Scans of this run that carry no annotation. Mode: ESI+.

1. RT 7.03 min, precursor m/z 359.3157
#Peak m/z,Int.
107.0856,52
109.1015,999
111.1172,298
119.0856,35
121.1016,57
123.1169,469
125.1327,39
137.1330,148
151.1472,48
165.8859,36
267.2674,45
280.1077,36
285.2775,173
341.3053,810

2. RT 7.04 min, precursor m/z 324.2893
#Peak m/z,Int.
107.0858,344
109.1014,396
111.1170,338
121.1013,611
125.0962,358
135.1167,778
139.1115,413
149.1323,716
153.1272,375
163.1479,575
177.1637,392
191.1792,293
247.2416,999
265.2521,480

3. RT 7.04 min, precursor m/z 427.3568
#Peak m/z,Int.
107.0859,451
109.1015,633
121.1013,528
123.1170,378
135.1167,420
137.1323,281
147.1168,382
149.1324,348
191.1066,268
191.1792,521
203.1792,409
217.1947,422
409.3470,660
427.3611,999

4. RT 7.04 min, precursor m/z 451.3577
#Peak m/z,Int.
107.0859,82
109.1016,79
121.1014,82
131.0858,81
135.1166,88
145.1010,76
147.1169,73
149.1325,77
175.1480,73
187.1480,999
189.1638,177
201.1636,835
203.1794,147
391.3356,140

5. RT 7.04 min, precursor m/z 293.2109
#Peak m/z,Int.
107.0861,103
109.1015,130
119.0858,122
131.0856,121
135.1167,124
147.1169,108
149.0958,146
151.1117,999
159.1164,104
163.1117,356
177.1272,173
223.1321,333
275.2010,220
293.2115,619

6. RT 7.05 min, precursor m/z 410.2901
#Peak m/z,Int.
105.0338,102
149.0596,957
227.2003,999

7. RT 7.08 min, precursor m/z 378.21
#Peak m/z,Int.
237.0567,31
257.0826,39
333.1506,128
335.1663,833
337.1819,910
353.1772,123
355.1925,999

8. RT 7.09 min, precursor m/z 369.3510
#Peak m/z,Int.
109.1015,607
123.1169,309
133.1012,246
135.1167,584
147.1166,999
149.1324,330
161.1323,883
175.1480,381
189.1636,206
203.1788,192
215.1789,298
243.2100,222
259.2416,205
369.3511,980

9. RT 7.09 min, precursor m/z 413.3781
#Peak m/z,Int.
105.0701,182
109.1013,231
133.1010,206
135.1168,179
147.1167,247
159.1166,495
161.1322,226
173.1323,262
201.1636,182
213.1638,234
241.1945,185
255.2100,227
395.3688,999
413.3800,312

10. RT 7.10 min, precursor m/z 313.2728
#Peak m/z,Int.
107.0858,75
109.1015,766
111.0804,70
111.1166,73
121.1013,97
123.1171,239
133.1009,106
135.1168,93
137.0967,68
141.1269,75
157.1018,81
169.1223,97
257.2465,108
313.2761,999

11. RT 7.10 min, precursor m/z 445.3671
#Peak m/z,Int.
107.0858,785
109.1015,999
111.1171,475
119.0856,501
121.1012,717
123.1167,596
135.1166,647
145.1011,586
147.1164,655
149.1324,497
159.1166,481
161.1324,445
409.3457,610
427.3573,934

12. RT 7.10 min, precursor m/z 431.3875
#Peak m/z,Int.
105.0701,116
109.1014,137
133.1010,128
135.1167,138
147.1166,124
149.1324,112
159.1166,314
161.1324,128
173.1324,135
187.1481,133
201.1635,150
213.1633,125
395.3672,535
413.3777,999

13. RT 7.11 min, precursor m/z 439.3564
#Peak m/z,Int.
109.1015,352
119.0858,231
121.1013,360
123.1168,230
133.1010,160
135.1169,170
159.1164,164
173.1320,205
175.1485,163
191.1791,170
219.1740,170
235.1692,159
421.3473,398
439.3568,999

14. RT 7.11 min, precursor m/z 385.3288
#Peak m/z,Int.
107.0859,406
109.1013,595
111.1171,306
121.1012,999
123.1169,511
135.1168,992
137.1320,168
147.1171,94
149.1323,550
159.1162,138
163.1483,189
275.2731,695
293.2836,716
367.3218,714

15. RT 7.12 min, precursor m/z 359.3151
#Peak m/z,Int.
103.0757,66
109.1014,999
111.1171,326
123.1169,448
125.1326,67
135.1165,38
137.1324,165
149.1325,33
184.0736,117
267.2680,72
285.2787,234
341.3049,948

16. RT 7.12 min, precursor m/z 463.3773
#Peak m/z,Int.
107.0858,702
109.1013,808
121.1012,691
123.1169,633
135.1167,708
147.1165,852
149.1323,896
159.1166,727
163.1479,646
191.1065,782
341.3196,734
343.3355,725
427.3569,999
445.3686,717

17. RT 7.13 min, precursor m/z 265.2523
#Peak m/z,Int.
107.0857,301
109.1011,430
111.1169,215
121.1013,497
123.1171,190
135.1167,617
137.1322,87
139.1118,69
149.1319,350
151.1478,86
163.1481,75
177.1639,93
247.2417,508
265.2525,999

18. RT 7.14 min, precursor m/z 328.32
#Peak m/z,Int.
100.0762,290
107.0859,434
109.1015,460
111.0806,375
111.1171,999
114.0914,474
121.1013,491
123.1167,237
135.1165,551
149.1321,568
163.1479,269
275.2720,298
310.3098,651
328.3221,413

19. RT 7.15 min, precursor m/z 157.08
#Peak m/z,Int.
115.9642,999
121.1013,30
133.9745,188
139.1115,81
157.0836,545

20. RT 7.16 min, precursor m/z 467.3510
#Peak m/z,Int.
109.1014,397
121.1012,215
123.1169,206
151.1116,336
159.1168,173
173.1323,198
175.1480,763
187.1480,999
189.1635,325
199.1480,199
201.1636,727
269.2259,588
407.3312,235
467.3491,511

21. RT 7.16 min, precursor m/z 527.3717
#Peak m/z,Int.
109.1014,315
119.0857,126
121.1013,137
123.1169,238
133.1013,140
151.1116,671
175.1479,641
187.1479,999
189.1636,227
199.1483,158
201.1636,613
269.2260,536
389.3207,132
407.3310,161

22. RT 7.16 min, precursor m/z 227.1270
#Peak m/z,Int.
107.0859,100
109.1016,190
121.1013,46
123.1172,32
125.0963,398
127.1123,29
135.1172,38
151.1108,27
171.1013,50
173.1318,40
189.1118,307
209.1164,29
209.1529,37
227.1274,999

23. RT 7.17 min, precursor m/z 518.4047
#Peak m/z,Int.
107.0858,58
109.1014,78
123.1169,53
125.0961,410
143.1062,33
153.0911,40
171.1015,167
189.1119,505
227.1274,999
239.2375,45
245.1379,346
313.2732,467
477.3315,36
483.3676,475

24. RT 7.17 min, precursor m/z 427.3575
#Peak m/z,Int.
107.0857,342
109.1014,770
121.1013,543
133.1013,335
135.1169,401
137.1322,294
147.1167,311
149.1324,317
177.1636,999
189.1635,369
191.1796,319
203.1789,427
409.3463,705
427.3611,835

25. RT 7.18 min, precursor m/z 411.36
#Peak m/z,Int.
107.0859,263
109.1014,461
121.1012,317
123.1170,242
133.1012,273
135.1169,234
147.1167,290
149.1325,229
157.1008,329
159.1168,454
161.1323,375
173.1321,277
393.3508,999
411.3649,798

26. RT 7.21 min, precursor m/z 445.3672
#Peak m/z,Int.
107.0857,430
109.1013,493
121.1012,353
123.1168,364
145.1010,468
147.1167,345
251.1790,414
255.1738,338
269.1896,502
287.1999,735
391.3350,492
409.3454,785
427.3562,999
445.3686,377

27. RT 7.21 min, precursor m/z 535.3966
#Peak m/z,Int.
120.8837,28
158.0813,26
195.0989,209
220.1547,29
223.0930,48
235.1307,57
249.0113,26
335.2191,591
494.3307,111
535.3916,999

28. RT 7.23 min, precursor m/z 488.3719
#Peak m/z,Int.
107.0856,56
109.0653,54
109.1014,164
121.1014,158
135.1168,76
147.1165,62
163.1483,62
195.1376,130
217.1948,68
231.2104,869
375.2524,126
425.3424,232
453.3371,189
471.3457,999

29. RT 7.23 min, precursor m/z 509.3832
#Peak m/z,Int.
107.0856,184
109.1015,162
111.1171,68
121.1012,223
125.0961,911
135.0805,68
135.1168,141
149.0600,64
149.1323,58
171.1010,161
189.1114,330
227.1273,73
326.2767,90
509.3831,999

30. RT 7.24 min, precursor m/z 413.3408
#Peak m/z,Int.
107.0858,191
109.1013,181
111.1170,86
121.1012,324
123.1169,97
133.1011,96
135.1167,841
149.1323,270
163.1479,425
177.1636,310
191.1790,112
275.2729,999
395.3713,80
413.3376,86

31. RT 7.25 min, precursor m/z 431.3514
#Peak m/z,Int.
107.0857,189
109.1015,219
121.1016,286
123.1170,142
133.1013,114
135.1167,630
149.1324,176
163.1480,302
177.1640,240
191.1790,104
275.2729,999
367.3372,105
385.3447,98
413.3395,139

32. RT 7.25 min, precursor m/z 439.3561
#Peak m/z,Int.
107.0857,52
109.1014,105
121.1012,64
123.1167,66
125.0960,61
133.1017,44
135.1167,50
149.1329,40
161.1329,47
189.1640,48
191.1792,47
285.2221,35
421.3457,116
439.3595,999

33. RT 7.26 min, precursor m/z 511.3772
#Peak m/z,Int.
107.0857,233
109.1013,326
119.0856,353
121.1012,264
133.1010,434
147.1165,437
161.1322,341
175.1478,748
187.1479,615
189.1634,519
201.1634,603
203.1791,999
215.1792,234
391.3347,305

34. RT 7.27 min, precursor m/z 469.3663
#Peak m/z,Int.
107.0857,250
109.1013,281
119.0856,393
121.1012,291
133.1011,406
135.1166,277
147.1167,305
153.1270,275
175.1479,777
187.1479,837
189.1636,815
201.1635,794
203.1792,999
391.3349,257

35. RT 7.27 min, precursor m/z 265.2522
#Peak m/z,Int.
107.0861,356
109.1011,619
111.1168,347
121.1011,674
123.1171,268
135.1169,695
137.1324,102
149.0234,102
149.1324,458
163.1478,326
177.0911,190
177.1635,121
247.2417,999
265.2515,919

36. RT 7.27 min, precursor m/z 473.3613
#Peak m/z,Int.
107.0860,113
109.1014,627
119.0858,123
121.1011,400
123.1169,254
135.1167,266
147.1161,89
149.1326,246
153.0911,89
163.1478,121
205.1949,999
217.1947,327
231.2108,204
427.3563,663

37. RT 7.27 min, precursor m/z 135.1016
#Peak m/z,Int.
107.0495,330
107.0859,999

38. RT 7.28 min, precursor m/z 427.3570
#Peak m/z,Int.
107.0857,291
109.1014,999
121.1013,540
123.1169,294
135.1167,390
137.1325,230
149.1324,504
153.0908,235
163.1477,203
205.1948,912
217.1949,259
231.2103,241
409.3456,240
427.3573,771

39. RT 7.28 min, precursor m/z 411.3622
#Peak m/z,Int.
107.0856,343
109.1014,605
121.1013,420
123.1169,363
133.1012,401
135.1168,500
147.1167,454
159.1166,751
161.1323,632
173.1324,568
199.1476,347
201.1636,332
393.3519,999
411.3632,611

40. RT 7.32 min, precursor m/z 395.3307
#Peak m/z,Int.
107.0858,334
109.1012,495
133.1009,625
145.1007,759
147.1165,671
159.1164,999
161.1326,405
173.1320,474
199.1480,370
211.1479,331
213.1635,513
251.1786,520
253.1953,382
377.3206,318

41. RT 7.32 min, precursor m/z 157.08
#Peak m/z,Int.
115.9642,999
133.9747,175
139.1119,65
157.0836,471

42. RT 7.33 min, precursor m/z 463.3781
#Peak m/z,Int.
109.1012,195
121.1011,121
133.1011,144
145.1007,176
147.1163,205
159.1170,196
173.1325,121
187.1482,117
227.1789,124
241.1942,146
381.3507,999
399.3631,318
409.3459,293
427.3571,299

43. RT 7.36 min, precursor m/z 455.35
#Peak m/z,Int.
107.0856,84
109.1013,218
121.1014,82
133.1017,149
135.1170,133
149.0594,541
150.0629,253
205.1582,313
205.1955,147
231.1383,323
233.1531,218
414.2688,171
437.3403,839
455.3512,999

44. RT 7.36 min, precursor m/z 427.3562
#Peak m/z,Int.
107.0857,150
109.1014,259
121.1011,172
123.1168,107
135.1168,194
137.1322,112
147.1164,103
149.1322,132
161.1323,115
163.1481,119
191.1064,148
381.3509,174
409.3442,353
427.3574,999

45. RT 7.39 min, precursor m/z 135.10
#Peak m/z,Int.
107.0494,159
107.0857,999

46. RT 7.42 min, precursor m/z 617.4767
#Peak m/z,Int.
133.0859,122
319.2232,412
321.2403,157
599.4640,999

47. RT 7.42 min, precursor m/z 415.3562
#Peak m/z,Int.
107.0859,142
109.1015,192
123.1169,69
133.1012,65
135.1169,123
145.1012,72
149.1322,122
159.1165,64
173.1322,67
187.1472,113
257.1889,111
379.3356,265
397.3462,518
415.3562,999

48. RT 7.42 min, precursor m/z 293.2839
#Peak m/z,Int.
107.0857,278
109.1012,240
111.1172,38
121.1012,239
123.1171,130
135.1166,999
145.1010,40
149.1323,271
151.1116,275
163.1478,265
177.1634,180
219.1744,45
275.2759,42
293.2839,49

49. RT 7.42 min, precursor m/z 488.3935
#Peak m/z,Int.
109.0649,586
109.1015,92
111.0442,238
129.0545,507
141.0909,289
151.0753,864
159.1013,153
169.0858,347
187.0707,89
189.1111,221
215.1281,796
239.2357,87
313.2720,999
453.3566,536

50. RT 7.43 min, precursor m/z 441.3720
#Peak m/z,Int.
107.0857,296
109.1014,574
121.1012,374
123.1169,405
135.1166,228
147.1166,266
149.1322,304
161.1322,237
175.1478,230
203.1791,999
205.1583,348
217.1947,398
423.3621,377
441.3758,680

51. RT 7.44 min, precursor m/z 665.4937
#Peak m/z,Int.
302.3236,5
312.2887,12
313.2746,28
353.1888,6
353.2292,104
382.0595,5
409.2553,89
487.4738,5
523.3624,8
524.4988,127
607.0656,6
665.4969,999

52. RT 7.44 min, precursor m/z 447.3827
#Peak m/z,Int.
109.1013,211
123.1172,173
147.1163,275
149.1323,231
157.1013,200
159.1166,170
161.1321,187
175.1113,320
271.2045,196
303.2672,199
383.3661,162
393.3512,515
411.3618,999
429.3722,499

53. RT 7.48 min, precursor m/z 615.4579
#Peak m/z,Int.
124.0815,45
133.0858,202
138.0544,50
164.8568,33
264.2679,35
317.2090,48
319.2244,232
335.2191,195
337.2348,50
427.3590,51
452.2188,34
615.4520,999

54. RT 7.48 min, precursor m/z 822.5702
#Peak m/z,Int.
133.0864,15
256.0803,24
314.1225,15
540.3134,232
566.3296,465
568.3447,288
594.3594,295
751.5339,16
822.5690,999

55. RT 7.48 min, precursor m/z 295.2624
#Peak m/z,Int.
107.0859,271
109.1014,574
119.0856,330
121.1012,361
123.1170,280
133.1012,464
135.1168,355
147.1165,510
149.1324,407
161.1323,398
163.1476,305
175.1478,298
245.2258,999
263.2363,500

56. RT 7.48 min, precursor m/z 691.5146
#Peak m/z,Int.
136.8451,9
184.0732,102
209.0790,11
249.1100,10
324.2904,14
339.2888,17
353.2294,207
376.9083,10
409.2554,116
435.2329,16
505.3517,14
533.3793,17
550.5177,161
691.5161,999

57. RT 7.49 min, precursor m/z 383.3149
#Peak m/z,Int.
107.0857,89
109.1014,999
111.1170,170
121.1014,80
123.1169,431
125.1325,79
127.0752,105
135.1169,44
137.1324,193
147.1166,44
151.1479,68
161.1321,42
239.2358,178
383.3163,633

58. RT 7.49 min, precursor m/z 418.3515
#Peak m/z,Int.
109.1015,112
123.1169,64
137.1323,40
145.0858,999
239.2371,112
257.2473,54
313.2732,672
383.3147,510

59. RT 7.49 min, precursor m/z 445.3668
#Peak m/z,Int.
107.0857,532
109.1013,532
121.1014,415
135.1170,408
145.1013,426
147.1167,307
251.1794,403
255.1731,323
269.1891,617
287.2004,999
359.0266,468
391.3358,319
409.3456,643
427.3561,916

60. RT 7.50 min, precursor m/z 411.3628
#Peak m/z,Int.
109.0652,321
109.1014,508
135.1167,285
145.1013,344
147.1167,352
149.1324,324
159.1167,619
161.1325,480
173.1322,303
199.1479,359
213.1632,330
253.1947,532
393.3506,999
411.3649,922

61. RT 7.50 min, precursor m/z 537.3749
#Peak m/z,Int.
109.1014,43
143.1066,944
144.1099,283
167.0549,40
281.2949,154
282.2789,759
299.0602,154
299.3060,70
300.0605,61
537.3751,999

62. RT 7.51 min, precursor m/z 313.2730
#Peak m/z,Int.
103.0756,102
107.0857,32
109.1015,415
111.1175,32
117.0915,36
121.1014,40
123.1168,234
137.1331,34
239.2364,61
257.2470,253
272.7155,26
295.2456,27
296.1983,29
313.2747,999

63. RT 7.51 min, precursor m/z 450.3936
#Peak m/z,Int.
121.0648,164
161.0959,57
173.1327,52
301.2886,30
339.3041,61
355.3353,127
357.3137,68
397.3461,261
415.3566,999

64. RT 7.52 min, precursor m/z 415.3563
#Peak m/z,Int.
107.0858,55
109.1013,87
111.1174,54
121.0648,125
121.1012,54
123.1170,63
133.1011,57
145.1013,54
159.1166,67
161.0957,69
175.1114,114
379.3351,151
397.3459,421
415.3562,999

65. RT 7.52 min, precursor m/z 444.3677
#Peak m/z,Int.
109.1014,142
111.1170,63
113.0599,36
115.0754,82
123.1169,85
125.0598,999
137.1322,49
143.0701,668
267.2678,89

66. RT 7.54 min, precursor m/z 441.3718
#Peak m/z,Int.
107.0858,352
109.1014,585
121.1012,444
135.1167,441
149.1323,317
163.1478,309
177.1635,331
191.1791,286
203.1791,585
205.1583,346
217.1948,317
221.1898,322
405.3518,302
423.3620,999

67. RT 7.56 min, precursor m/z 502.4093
#Peak m/z,Int.
109.1014,740
119.0858,78
123.1167,31
137.0957,76
155.1063,224
173.1169,311
229.1431,696
239.2376,86
313.2732,999
461.3390,109
467.3722,566

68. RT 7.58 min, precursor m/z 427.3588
#Peak m/z,Int.
107.0858,226
109.1014,344
121.1013,255
123.1169,256
135.1168,270
145.1011,310
147.1163,333
149.1323,232
159.1165,405
161.1322,270
241.1945,273
381.3509,999
409.3446,349
427.3563,960

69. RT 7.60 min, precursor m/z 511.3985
#Peak m/z,Int.
107.0857,170
109.1014,171
111.1167,39
123.1168,72
125.0961,999
135.0802,132
153.0906,34
171.1014,171
189.1121,542
227.1273,127
447.3483,33
511.4008,170

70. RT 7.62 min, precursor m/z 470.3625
#Peak m/z,Int.
107.0494,999
109.1010,40
123.1169,52
163.1116,601
173.1172,420
191.1063,97
197.1177,38
219.1739,164
229.0859,164
247.1692,422
285.1476,347
337.2724,232
435.3453,55
470.3685,144

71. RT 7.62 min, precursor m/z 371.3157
#Peak m/z,Int.
101.0600,527
111.0443,806
129.0546,999
147.0650,428

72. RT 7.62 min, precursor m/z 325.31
#Peak m/z,Int.
107.0857,547
109.1014,568
111.0806,475
115.0756,431
121.1012,741
123.1169,396
125.0961,773
135.1167,851
139.1116,831
149.1323,999
153.1272,710
163.1479,765
167.1428,445
177.1635,490

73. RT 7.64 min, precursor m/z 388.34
#Peak m/z,Int.
101.0600,367
111.0443,614
129.0546,999
147.0650,506

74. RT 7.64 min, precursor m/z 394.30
#Peak m/z,Int.
123.9577,12
149.0229,94
150.0266,145
151.0280,146
152.0309,66
178.8031,15
263.1830,16
266.7695,13
281.1720,23
282.1748,80
367.9684,17
394.3000,999

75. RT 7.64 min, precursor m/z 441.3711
#Peak m/z,Int.
107.0858,417
109.1014,609
121.1013,386
135.1166,397
147.1163,260
149.1325,302
175.1481,307
187.1478,264
191.1792,271
201.1636,378
231.2102,313
405.3514,606
423.3624,999
441.3749,328

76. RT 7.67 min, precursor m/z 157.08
#Peak m/z,Int.
115.9642,999
133.9745,177
157.0836,296

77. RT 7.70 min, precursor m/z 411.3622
#Peak m/z,Int.
109.1014,174
147.1167,128
157.1010,303
159.1167,216
171.1165,105
185.1326,117
197.1322,134
199.1474,127
211.1479,148
225.1632,117
239.1791,123
253.1945,163
393.3511,999
411.3634,800

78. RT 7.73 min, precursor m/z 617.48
#Peak m/z,Int.
159.1161,8
317.1736,10
317.2083,44
319.2235,250
321.2397,32
333.1673,75
335.2185,247
337.2340,14
361.1974,31
599.4681,67
617.4768,999

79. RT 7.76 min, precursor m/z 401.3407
#Peak m/z,Int.
107.0859,190
109.1015,287
121.1011,247
123.1172,148
135.1167,837
149.1324,202
163.1479,323
175.1481,152
177.1634,286
189.1637,182
273.2570,325
275.2728,999
383.3294,139
401.3408,586

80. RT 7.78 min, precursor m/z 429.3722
#Peak m/z,Int.
107.0858,29
109.1014,50
123.1168,32
135.1167,36
147.1168,31
157.1010,40
159.1169,53
163.1117,31
175.1116,87
253.1946,36
271.2060,29
393.3511,116
411.3614,234
429.3722,999

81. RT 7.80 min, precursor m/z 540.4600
#Peak m/z,Int.
110.0968,110
120.0809,106
121.0651,53
126.0914,260
138.0914,999
139.0749,196
156.1018,679
174.1125,289
378.3738,32
459.2315,33
504.4375,34
522.4519,561
540.4661,342

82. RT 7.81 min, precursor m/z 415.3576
#Peak m/z,Int.
107.0858,405
109.1014,407
119.0857,288
123.1167,319
133.1010,378
135.1168,360
145.1007,302
147.1166,280
149.1326,292
159.1169,283
175.1114,426
257.1891,341
379.3359,486
397.3451,999

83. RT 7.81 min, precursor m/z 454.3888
#Peak m/z,Int.
154.1226,64
155.1065,82
196.1330,136
406.3673,169
413.2653,45
418.3675,101
436.3779,999

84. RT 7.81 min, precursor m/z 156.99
#Peak m/z,Int.
115.9642,999
133.9746,134

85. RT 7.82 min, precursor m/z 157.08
#Peak m/z,Int.
115.9642,999
133.9745,194
139.1115,34
157.0835,454

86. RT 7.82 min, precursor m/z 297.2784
#Peak m/z,Int.
107.0858,413
109.1014,442
111.0807,213
111.1170,358
121.1012,877
123.1169,210
125.0960,171
135.1167,999
139.1113,180
149.1324,632
163.1478,360
177.1634,253
247.2415,758
265.2523,340

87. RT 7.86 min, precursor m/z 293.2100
#Peak m/z,Int.
119.0858,83
121.1012,37
145.1018,36
149.0231,78
149.0961,83
151.1117,999
159.1166,46
163.1112,140
177.1269,103
223.1327,104
275.2000,96
293.2107,202

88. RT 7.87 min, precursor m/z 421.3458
#Peak m/z,Int.
109.1015,48
119.0856,44
121.1013,88
133.1012,50
147.1170,36
159.1169,59
173.1324,287
175.1480,127
191.1792,76
199.1482,59
217.1585,999
217.1940,37
403.3359,41
421.3463,55

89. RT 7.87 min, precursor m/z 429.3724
#Peak m/z,Int.
107.0859,149
109.1015,247
123.1166,153
133.1013,141
135.1167,128
145.1012,171
147.1165,176
157.1011,183
159.1171,221
175.1121,229
253.1945,215
393.3514,476
411.3615,671
429.3725,999

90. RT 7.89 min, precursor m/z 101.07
#Peak m/z,Int.
101.0609,179
101.0713,999
101.0793,435
101.1159,19

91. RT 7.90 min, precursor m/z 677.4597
#Peak m/z,Int.
184.0729,98
195.0989,74
211.0935,64
253.2159,61
421.2184,135
489.3548,152
505.3461,105
518.4913,51
536.5034,999
677.4580,740

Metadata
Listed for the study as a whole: Homo sapiens, Felis catus
Instrument: qExactive
Run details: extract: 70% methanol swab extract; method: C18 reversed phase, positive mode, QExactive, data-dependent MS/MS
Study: Fermentation Festival Samples GNPS
MassIVE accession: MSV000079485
